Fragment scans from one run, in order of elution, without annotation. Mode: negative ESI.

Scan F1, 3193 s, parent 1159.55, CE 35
over 30% at m/z 925.49 / 967.47 / 1117.51 / 1118.68.
10 to 30% at m/z 763.46 / 926.53 / 968.54 / 1009.50 / 1010.50 / 1013.49 / 1099.55 / 1100.52.
up to 10% at m/z 605.26 / 631.36 / 719.37 / 720.41 / 737.44 / 749.62 / 764.53 / 809.52 / 851.52 / 852.51 / 863.53 / 869.60 / 871.53 / 881.57 / 882.68 / 907.48 / 908.56 / 923.71 / 949.46 / 995.63 / 1014.57 / 1027.62 / 1031.54 / 1032.49.

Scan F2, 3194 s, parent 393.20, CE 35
over 30% at m/z 263.08.
10 to 30% at m/z 295.33 / 329.29 / 375.31.
up to 10% at m/z 211.12 / 293.28 / 311.31 / 313.38 / 357.23.

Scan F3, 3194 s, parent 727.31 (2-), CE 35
over 30% at m/z 682.78 / 691.42 / 704.21 / 709.68 / 717.64.
10 to 30% at m/z 535.23 / 552.29 / 683.57 / 702.27 / 705.52 / 708.53.
up to 10% at m/z 242.00 / 295.30 / 296.63 / 343.51 / 453.30 / 473.15 / 526.51 / 540.52 / 545.32 / 565.72 / 568.32 / 582.76 / 591.23 / 635.85 / 644.51 / 685.25 / 690.50 / 693.22 / 694.59 / 695.71 / 950.94 / 985.55 / 1057.08 / 1309.61 / 1363.58.

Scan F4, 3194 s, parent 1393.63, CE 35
over 30% at m/z 1187.56 / 1205.65 / 1247.52 / 1289.43 / 1333.64 / 1351.61.
10 to 30% at m/z 817.52 / 835.56 / 863.41 / 877.50 / 1025.57 / 1033.30 / 1043.50 / 1051.60 / 1169.58 / 1229.43 / 1231.56 / 1375.43.
up to 10% at m/z 673.41 / 719.50 / 781.55 / 791.12 / 859.23 / 881.46 / 925.44 / 967.53 / 991.30 / 1007.61 / 1009.47 / 1067.60 / 1085.53 / 1171.68 / 1189.61 / 1213.44 / 1223.76 / 1265.52.

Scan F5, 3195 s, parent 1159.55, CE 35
over 30% at m/z 967.48 / 1099.59 / 1117.56 / 1118.66.
10 to 30% at m/z 925.53 / 926.45 / 968.49 / 1009.55 / 1010.56 / 1013.53 / 1100.60.
up to 10% at m/z 473.49 / 587.56 / 605.45 / 631.45 / 719.44 / 720.41 / 749.46 / 750.50 / 763.41 / 764.52 / 851.50 / 852.32 / 863.03 / 871.56 / 881.51 / 882.42 / 907.33 / 908.38 / 923.65 / 995.44 / 1014.53 / 1027.55 / 1031.60 / 1141.62 / 1142.51.

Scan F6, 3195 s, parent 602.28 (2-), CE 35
over 30% at m/z 558.37 / 579.25 / 1159.54.
up to 10% at m/z 357.13 / 454.39 / 457.28 / 473.27 / 510.33 / 519.33 / 520.30 / 528.43 / 541.68 / 549.22 / 550.98 / 552.55 / 557.17 / 564.04 / 565.20 / 566.52 / 580.82 / 584.20 / 913.57 / 1039.63 / 1043.82 / 1099.59.

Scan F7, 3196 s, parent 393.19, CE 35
over 30% at m/z 263.09.
10 to 30% at m/z 295.23 / 329.30 / 375.26.
up to 10% at m/z 199.18 / 245.16 / 277.36 / 293.30 / 311.44 / 313.38.

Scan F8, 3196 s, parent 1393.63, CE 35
over 30% at m/z 1187.47 / 1205.62 / 1247.51 / 1289.39 / 1333.55 / 1351.60 / 1375.53.
10 to 30% at m/z 835.51 / 877.57 / 967.63 / 1009.56 / 1025.55 / 1043.41 / 1169.46 / 1229.55 / 1231.54.
up to 10% at m/z 541.55 / 673.49 / 749.42 / 817.48 / 845.44 / 859.44 / 881.62 / 919.25 / 923.45 / 925.54 / 991.49 / 1033.44 / 1051.48 / 1061.77 / 1067.36 / 1085.38 / 1151.47 / 1171.59 / 1223.57 / 1315.58.

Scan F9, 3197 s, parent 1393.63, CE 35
over 30% at m/z 877.42 / 1187.54 / 1205.56 / 1247.52 / 1248.52 / 1289.46 / 1333.57 / 1351.61 / 1352.68 / 1375.46.
10 to 30% at m/z 817.46 / 835.41 / 919.53 / 991.46 / 1009.39 / 1025.45 / 1033.34 / 1043.56 / 1051.48 / 1169.40 / 1188.55 / 1206.46 / 1229.51 / 1231.58 / 1290.49 / 1334.59 / 1376.50.
up to 10% at m/z 673.51 / 878.31 / 923.31 / 967.41 / 1010.44 / 1170.52 / 1223.52 / 1230.56 / 1364.44.

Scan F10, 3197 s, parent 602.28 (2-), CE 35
over 30% at m/z 579.28 / 1159.59.
10 to 30% at m/z 558.35.
up to 10% at m/z 353.47 / 357.73 / 421.21 / 473.46 / 519.16 / 528.36 / 549.24 / 552.31 / 583.24 / 584.26 / 1021.71 / 1099.49 / 1158.01.

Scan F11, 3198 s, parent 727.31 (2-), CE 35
over 30% at m/z 544.96 / 553.58 / 561.38 / 653.19 / 680.99 / 682.48 / 683.19 / 683.83 / 690.43 / 704.24 / 704.87 / 706.37 / 708.66 / 717.94 / 764.35 / 1309.61.
10 to 30% at m/z 296.19 / 297.01 / 325.21 / 380.57 / 466.28 / 511.28 / 535.37 / 542.48 / 547.16 / 608.43 / 617.07 / 663.20 / 666.62 / 697.69 / 709.73 / 943.44 / 1306.95.
up to 10% at m/z 295.20 / 691.29 / 782.63.

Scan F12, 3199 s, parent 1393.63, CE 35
over 30% at m/z 1187.60 / 1205.53 / 1206.63 / 1247.51 / 1333.56 / 1351.52 / 1352.61 / 1375.53.
10 to 30% at m/z 835.56 / 877.35 / 967.67 / 1009.56 / 1025.57 / 1033.43 / 1043.54 / 1188.63 / 1229.50 / 1231.57 / 1248.64 / 1289.51 / 1290.54 / 1334.56 / 1376.52.
up to 10% at m/z 791.49 / 799.62 / 817.50 / 878.64 / 881.64 / 968.62 / 991.23 / 1044.55 / 1051.45 / 1085.60 / 1169.36 / 1170.49 / 1230.47.

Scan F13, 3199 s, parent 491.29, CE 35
over 30% at m/z 293.29 / 311.28.
10 to 30% at m/z 294.29 / 329.27.
up to 10% at m/z 249.38 / 295.35 / 312.36 / 330.31 / 456.02 / 473.41 / 474.33.

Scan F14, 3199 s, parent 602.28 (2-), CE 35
over 30% at m/z 558.39 / 579.26 / 1159.55.
10 to 30% at m/z 1099.67.
up to 10% at m/z 329.11 / 421.09 / 429.47 / 432.58 / 473.43 / 519.28 / 520.54 / 528.31 / 549.25 / 552.50 / 564.33 / 583.32 / 584.52 / 585.20 / 895.65 / 955.78 / 1039.53 / 1041.83.

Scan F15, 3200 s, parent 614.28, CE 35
over 30% at m/z 555.34.
10 to 30% at m/z 463.34 / 554.68.
up to 10% at m/z 375.24 / 431.35 / 475.42 / 483.21 / 511.28 / 525.36 / 537.26 / 543.46 / 553.38 / 567.86 / 568.51 / 570.62 / 597.26 / 604.63.

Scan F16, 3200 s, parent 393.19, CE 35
over 30% at m/z 263.10 / 264.20.
10 to 30% at m/z 295.33 / 329.30 / 375.28.
up to 10% at m/z 191.10 / 293.20 / 294.15 / 296.29 / 311.31 / 312.28 / 313.31 / 314.36 / 330.31 / 358.20 / 376.32.

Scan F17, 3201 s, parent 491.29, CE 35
over 30% at m/z 293.28 / 311.30.
10 to 30% at m/z 294.28 / 329.31.
up to 10% at m/z 249.29 / 312.33 / 313.38 / 330.35 / 456.35 / 473.39 / 474.48.

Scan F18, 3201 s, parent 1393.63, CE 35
over 30% at m/z 1187.53 / 1205.55 / 1247.52 / 1333.58 / 1351.55.
10 to 30% at m/z 877.44 / 991.47 / 1009.51 / 1025.58 / 1051.50 / 1169.53 / 1206.57 / 1229.53 / 1231.59 / 1248.58 / 1289.43 / 1334.69 / 1352.66 / 1375.47.
up to 10% at m/z 673.62 / 719.46 / 781.53 / 791.38 / 817.40 / 835.53 / 863.56 / 878.48 / 919.35 / 967.52 / 1033.52 / 1043.55 / 1069.54 / 1085.58 / 1188.48 / 1290.46 / 1376.43.

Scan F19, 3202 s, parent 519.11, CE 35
over 30% at m/z 473.16.
up to 10% at m/z 269.15 / 310.30 / 346.50 / 414.47 / 445.32 / 487.47 / 509.45.

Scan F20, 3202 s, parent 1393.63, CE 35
over 30% at m/z 1188.56 / 1206.54 / 1230.40 / 1247.95 / 1248.58 / 1290.48 / 1334.58 / 1352.01 / 1352.68 / 1376.40.
10 to 30% at m/z 877.48 / 878.59 / 1010.62 / 1026.56 / 1034.42 / 1044.72 / 1170.59 / 1205.65 / 1232.64 / 1249.58 / 1335.68 / 1353.60.
up to 10% at m/z 818.44 / 836.56 / 968.30 / 991.87 / 992.66 / 1052.53 / 1086.72 / 1187.56 / 1189.55 / 1207.56 / 1231.38 / 1291.51 / 1374.81 / 1377.54.

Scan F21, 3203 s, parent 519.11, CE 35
over 30% at m/z 473.23.
up to 10% at m/z 269.12 / 414.48 / 509.49.

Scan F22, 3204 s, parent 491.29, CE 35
over 30% at m/z 293.31 / 311.30.
10 to 30% at m/z 294.32 / 329.32.
up to 10% at m/z 211.17 / 249.33 / 312.30 / 313.27 / 330.38 / 391.27 / 456.24 / 473.33 / 474.37.

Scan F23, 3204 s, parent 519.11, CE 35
over 30% at m/z 473.21 / 474.26.
up to 10% at m/z 269.14 / 270.05 / 347.48 / 415.27 / 446.24 / 484.16 / 488.42 / 501.37 / 510.46.

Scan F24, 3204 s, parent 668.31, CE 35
over 30% at m/z 645.44.
up to 10% at m/z 208.11 / 222.16 / 240.20 / 292.33 / 293.37 / 329.02 / 336.09 / 430.14 / 444.20 / 464.34 / 539.56 / 587.44 / 598.99 / 616.38 / 624.55 / 632.24 / 637.39 / 646.50 / 647.76 / 649.56 / 650.32.

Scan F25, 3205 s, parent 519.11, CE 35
over 30% at m/z 473.25.
up to 10% at m/z 269.13 / 509.27.

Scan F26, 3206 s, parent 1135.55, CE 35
over 30% at m/z 1098.66 / 1117.49.
10 to 30% at m/z 1067.10 / 1097.87 / 1111.68.
up to 10% at m/z 473.40 / 541.45 / 612.71 / 973.96 / 990.79 / 1014.71 / 1075.98 / 1083.61 / 1089.89 / 1091.57 / 1118.65 / 1120.48.

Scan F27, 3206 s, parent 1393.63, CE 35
over 30% at m/z 1188.68 / 1206.59 / 1248.46 / 1290.45 / 1334.62 / 1352.54 / 1353.61 / 1376.54.
10 to 30% at m/z 878.53 / 1010.58 / 1034.53 / 1044.62 / 1052.48 / 1170.38 / 1187.78 / 1189.56 / 1207.64 / 1230.47 / 1232.72 / 1249.50 / 1335.70 / 1377.49.
up to 10% at m/z 818.77 / 836.77 / 877.52 / 968.47 / 992.45 / 1011.42 / 1171.38 / 1205.65 / 1231.77 / 1265.60 / 1291.54 / 1328.60 / 1364.04 / 1374.84.

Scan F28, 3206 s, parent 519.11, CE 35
over 30% at m/z 473.22 / 474.20.
up to 10% at m/z 269.03 / 270.04 / 446.37 / 482.18 / 484.27 / 488.59 / 490.34 / 501.35 / 510.38 / 511.24.

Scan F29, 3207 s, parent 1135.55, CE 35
over 30% at m/z 1095.38 / 1112.99 / 1117.40.
10 to 30% at m/z 582.39 / 594.46 / 645.18 / 823.46 / 907.60 / 955.25 / 958.12 / 1043.72 / 1049.26 / 1063.63 / 1068.11 / 1080.67 / 1081.88.
up to 10% at m/z 595.33 / 607.57 / 790.53 / 871.22 / 876.46 / 929.41 / 1003.81 / 1093.64 / 1100.33 / 1118.04 / 1120.67.

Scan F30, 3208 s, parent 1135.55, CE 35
over 30% at m/z 384.10 / 601.17 / 929.34 / 1030.11 / 1059.25 / 1072.38 / 1092.08 / 1092.91 / 1097.68 / 1105.61 / 1109.51 / 1112.67 / 1113.47 / 1114.26 / 1118.55.
10 to 30% at m/z 425.07 / 541.36 / 594.72 / 735.37 / 878.66 / 951.29 / 991.45 / 1006.38 / 1117.64.
up to 10% at m/z 928.61 / 1077.30.

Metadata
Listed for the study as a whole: food metagenome, blank sample
Acquired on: LTQ-FT (Thermo Fisher Scientific)
This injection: food: Pork hum; organism: food metagenome
Dataset: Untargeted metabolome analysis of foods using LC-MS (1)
